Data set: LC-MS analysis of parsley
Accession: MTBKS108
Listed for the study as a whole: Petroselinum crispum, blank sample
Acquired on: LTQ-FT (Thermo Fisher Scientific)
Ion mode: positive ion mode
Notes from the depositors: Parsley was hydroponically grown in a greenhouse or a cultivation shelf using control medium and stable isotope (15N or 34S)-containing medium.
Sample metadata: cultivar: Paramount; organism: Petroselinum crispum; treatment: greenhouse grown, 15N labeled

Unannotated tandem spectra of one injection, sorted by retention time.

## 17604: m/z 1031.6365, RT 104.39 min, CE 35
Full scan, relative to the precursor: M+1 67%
intense (over 25%): 601.4543; 777.7286; 831.3284; 842.6478; 883.5437; 884.7247; 943.7245; 1011.9214

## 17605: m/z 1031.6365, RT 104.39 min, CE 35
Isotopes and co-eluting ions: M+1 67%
intense (over 25%): 460.1888; 550.7963; 562.6422; 619.7100; 632.4504; 703.5486; 728.7703; 762.5553; 772.8148; 780.4893; 816.2352; 852.6929; 856.9941; 860.0684; 884.4976; 931.1698; 972.0496; 988.2446; 1003.0079; 1014.6144
moderate (5 to 25%): 659.4141; 844.5078

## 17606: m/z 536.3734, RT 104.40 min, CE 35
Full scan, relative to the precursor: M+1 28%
intense (over 25%): 281.1320; 393.2987; 502.7892; 505.0224; 518.7962
moderate (5 to 25%): 217.1605; 298.0770; 298.9143; 389.3409; 390.1782; 404.7159; 405.4477; 410.2084; 411.2216; 431.3918; 475.9879; 487.3707; 503.4858; 517.9816; 519.8464
faint (up to 5%): 321.1733; 477.0958

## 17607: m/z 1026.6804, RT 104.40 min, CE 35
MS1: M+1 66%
intense (over 25%): 475.4950; 598.4155; 737.7071; 753.7914; 967.5425; 969.0039; 983.1570; 990.0350; 1009.5706

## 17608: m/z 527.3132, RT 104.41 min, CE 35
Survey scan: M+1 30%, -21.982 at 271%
intense (over 25%): 393.2493; 394.2415

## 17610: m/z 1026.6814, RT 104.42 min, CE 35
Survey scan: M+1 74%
intense (over 25%): 451.0873; 637.9005; 778.0184; 790.7888; 968.9459; 969.7025; 1009.1414
moderate (5 to 25%): 882.7803; 966.8889

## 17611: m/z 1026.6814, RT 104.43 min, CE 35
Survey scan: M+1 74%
intense (over 25%): 560.8564; 699.1619; 768.4985; 870.5781; 937.8660; 938.6307; 939.7152; 969.8535; 1010.2173
moderate (5 to 25%): 613.7963; 665.6282; 693.6292; 739.6156; 783.4192; 808.5165; 815.8486; 826.2367; 879.0015; 953.7771; 967.7679

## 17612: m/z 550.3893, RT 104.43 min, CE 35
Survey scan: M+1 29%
intense (over 25%): 296.2693; 489.3939; 490.4445; 491.5278; 492.5781; 504.4479; 531.5681; 532.4066
moderate (5 to 25%): 302.0310; 308.7925; 310.7451; 318.0784; 363.2159; 364.2728; 375.2571; 377.1329; 389.3318; 445.3798; 488.5364; 503.5898; 505.1444; 522.4669

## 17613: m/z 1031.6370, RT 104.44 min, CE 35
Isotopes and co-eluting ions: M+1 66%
intense (over 25%): 549.5494; 613.6634; 663.5959; 731.5288; 733.7073; 759.9039; 781.2988; 827.8226; 829.7167; 843.3322; 869.6360; 873.7458; 877.6429; 884.5266; 887.5223; 897.3411; 901.1416; 916.3987; 917.6398; 932.6620; 947.2291; 1015.8655

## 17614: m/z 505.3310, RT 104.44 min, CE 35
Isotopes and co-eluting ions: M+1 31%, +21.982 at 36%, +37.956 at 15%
intense (over 25%): 419.3833; 447.1275; 449.4568; 489.3880
moderate (5 to 25%): 223.0524; 233.0531; 237.0697; 247.2424; 249.2597; 287.1401; 289.2257; 307.3288; 325.2171; 335.2883; 373.2022; 389.2496; 405.4396; 407.3692; 451.4626; 460.9956; 471.4145; 477.3899

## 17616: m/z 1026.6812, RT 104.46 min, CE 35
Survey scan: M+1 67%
intense (over 25%): 658.2853; 688.7635; 828.7649; 872.3538; 939.1700; 946.9938; 964.8864; 1008.0945; 1008.8359

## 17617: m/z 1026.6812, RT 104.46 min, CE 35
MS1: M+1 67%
intense (over 25%): 309.9886; 407.4526; 445.5268; 562.8271; 600.8608; 652.8272; 671.4985; 833.5287; 839.5605; 909.1024; 939.8821; 967.8149; 1010.0808
moderate (5 to 25%): 613.6841; 768.7194; 808.7148; 819.8069; 857.7615; 880.8312; 887.7704; 897.4797; 970.3640

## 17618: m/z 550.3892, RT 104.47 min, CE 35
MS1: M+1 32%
intense (over 25%): 296.3137; 298.3527; 532.1180
moderate (5 to 25%): 350.8141; 462.0707; 490.4932; 491.3173; 492.5522; 504.2617; 533.5407
faint (up to 5%): 282.3492; 322.3757; 415.0386; 432.6755; 433.8676; 443.4271; 464.2927; 475.5058; 477.4608; 494.5641; 504.9775; 532.9291

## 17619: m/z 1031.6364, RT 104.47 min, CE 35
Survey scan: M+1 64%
intense (over 25%): 549.7258; 579.4058; 617.6182; 697.5741; 713.8900; 737.6691; 745.1792; 771.6920; 786.9885; 814.0828; 833.8544; 843.3451; 885.7335; 895.6630; 896.9645; 909.5237; 919.8737; 973.5996; 974.4922; 988.7789; 1015.4756
moderate (5 to 25%): 760.4014

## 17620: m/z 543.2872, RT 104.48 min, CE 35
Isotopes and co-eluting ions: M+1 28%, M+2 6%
intense (over 25%): 409.1269
moderate (5 to 25%): 410.1738

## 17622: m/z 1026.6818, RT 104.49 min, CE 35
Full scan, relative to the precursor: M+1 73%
intense (over 25%): 458.9960; 501.5999; 535.4967; 571.7277; 683.5312; 688.8005; 706.5936; 784.8445; 835.6854; 856.7047; 897.6362; 908.0214; 924.6614; 938.0852; 951.4061; 966.0680; 967.6350; 969.3033; 991.8273; 993.4949; 1009.8387; 1010.5798

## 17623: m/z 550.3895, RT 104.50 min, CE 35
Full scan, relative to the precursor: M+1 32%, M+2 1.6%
intense (over 25%): 296.7370; 462.5610; 489.9929; 491.6504; 492.4782; 531.6769; 532.4844
moderate (5 to 25%): 207.2054; 321.3742; 335.3472; 350.3963; 351.1404; 391.3146; 408.2055; 420.2145; 433.3378; 435.2101; 436.1365; 504.5703; 513.2405; 514.2297; 521.9802

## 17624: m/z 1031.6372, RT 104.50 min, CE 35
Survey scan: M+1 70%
intense (over 25%): 425.4519; 456.8526; 473.4921; 587.3863; 603.4393; 615.5568; 727.7267; 735.9138; 745.2279; 747.5542; 821.0139; 827.9934; 844.7582; 885.0299; 903.6306; 927.8396; 932.7980; 971.7061; 973.7572; 975.8800; 1013.3325; 1014.8213

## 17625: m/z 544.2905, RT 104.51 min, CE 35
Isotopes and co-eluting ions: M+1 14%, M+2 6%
intense (over 25%): 409.1809
moderate (5 to 25%): 410.1132

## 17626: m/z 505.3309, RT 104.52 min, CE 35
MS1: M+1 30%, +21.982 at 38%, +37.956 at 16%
intense (over 25%): 256.1016; 281.1324; 407.3175; 419.2252; 447.3747; 449.4250; 489.4643
moderate (5 to 25%): 263.2693; 266.1470; 282.2084; 299.2635; 335.2801; 341.4158; 347.2025; 349.2722; 363.3273; 377.1568; 405.6693; 415.2800; 445.2952; 471.2547; 488.8124

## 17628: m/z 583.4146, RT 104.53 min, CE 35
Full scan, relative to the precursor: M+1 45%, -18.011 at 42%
intense (over 25%): 491.4358; 565.4251
moderate (5 to 25%): 220.9912; 237.2064; 247.1813; 261.2041; 287.2088; 295.3375; 301.2566; 351.2764; 357.2419; 375.2370; 379.3009; 403.4304; 411.2999; 423.3478; 503.3311; 509.2675; 523.4341; 533.1701; 547.4335; 564.7322

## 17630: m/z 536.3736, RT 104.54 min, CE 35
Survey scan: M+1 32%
intense (over 25%): 281.2864; 282.2783; 477.4207; 479.3798; 503.9621; 519.6828
moderate (5 to 25%): 279.2517; 299.3060; 307.3125; 349.3341; 351.0841; 363.3045; 365.3041; 391.0637; 393.2321; 405.3115; 407.2281; 421.1790; 437.4365; 449.3185; 463.3474; 501.4474

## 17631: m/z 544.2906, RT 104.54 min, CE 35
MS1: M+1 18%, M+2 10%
intense (over 25%): 409.1332
moderate (5 to 25%): 410.1183

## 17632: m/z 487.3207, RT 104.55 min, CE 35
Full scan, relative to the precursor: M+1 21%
intense (over 25%): 149.0656; 269.2462; 281.2871; 293.2458; 307.1947; 323.2577; 387.2446; 389.2016; 403.3465; 431.1617; 469.3521
moderate (5 to 25%): 189.1240; 191.0882; 215.1923; 217.1195; 239.1853; 275.0905; 283.2780; 295.1849; 321.2564; 325.3727; 413.3900

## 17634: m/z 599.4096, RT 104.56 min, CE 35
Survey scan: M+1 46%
intense (over 25%): 507.3300; 581.5021
moderate (5 to 25%): 221.0921; 377.2399; 391.4296; 441.3730; 563.3737
faint (up to 5%): 207.2232; 209.1334; 223.1754; 237.2233; 273.2862; 281.1670; 299.3029; 359.3436; 364.3598; 373.3125; 415.3130; 489.3613; 493.4067

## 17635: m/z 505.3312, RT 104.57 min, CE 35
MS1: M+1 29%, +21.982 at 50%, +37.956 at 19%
intense (over 25%): 405.3767; 445.2498; 447.3103; 487.4078
moderate (5 to 25%): 149.0901; 217.1440; 269.0599; 271.1394; 323.3140; 345.1299; 347.4272; 355.2755; 373.3194; 393.1509; 403.2932; 417.4732; 421.1297; 431.4043; 443.4345; 459.2123; 469.3240; 486.7977

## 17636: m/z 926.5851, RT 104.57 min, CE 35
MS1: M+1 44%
intense (over 25%): 621.2397; 644.4404; 705.5464; 865.1523; 867.0178; 869.1617; 896.6784; 908.5164
moderate (5 to 25%): 287.2514; 852.9221; 890.5310

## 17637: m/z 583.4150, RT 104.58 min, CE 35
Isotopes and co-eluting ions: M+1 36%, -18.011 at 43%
intense (over 25%): 491.4620; 565.4334
moderate (5 to 25%): 209.2622; 221.0357; 247.2362; 301.3621; 311.2609; 351.2321; 365.3038; 375.2947; 377.2943; 385.3228; 403.3580; 423.3610; 495.2474; 509.5008; 523.3959; 525.3962; 537.4337; 547.5017; 551.3318; 564.7946

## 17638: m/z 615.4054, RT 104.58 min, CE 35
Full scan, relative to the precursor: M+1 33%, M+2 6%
intense (over 25%): 523.5322; 597.4778
moderate (5 to 25%): 196.9741; 208.9408; 225.2198; 245.0520; 273.2972; 285.3298; 286.3245; 377.1512; 427.3943; 439.1938; 453.6635; 467.2568; 483.2502; 522.9280; 527.5761; 541.2098; 553.5270; 557.3937; 559.5963; 571.4649

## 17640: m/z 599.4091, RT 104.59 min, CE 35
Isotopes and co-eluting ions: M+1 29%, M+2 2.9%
intense (over 25%): 507.3497; 581.3787
moderate (5 to 25%): 221.1057; 377.3430; 441.2498; 563.4029
faint (up to 5%): 207.0387; 209.1389; 233.1157; 281.2229; 289.2455; 299.3182; 359.1821; 364.2814; 415.2773; 489.4040; 493.4324
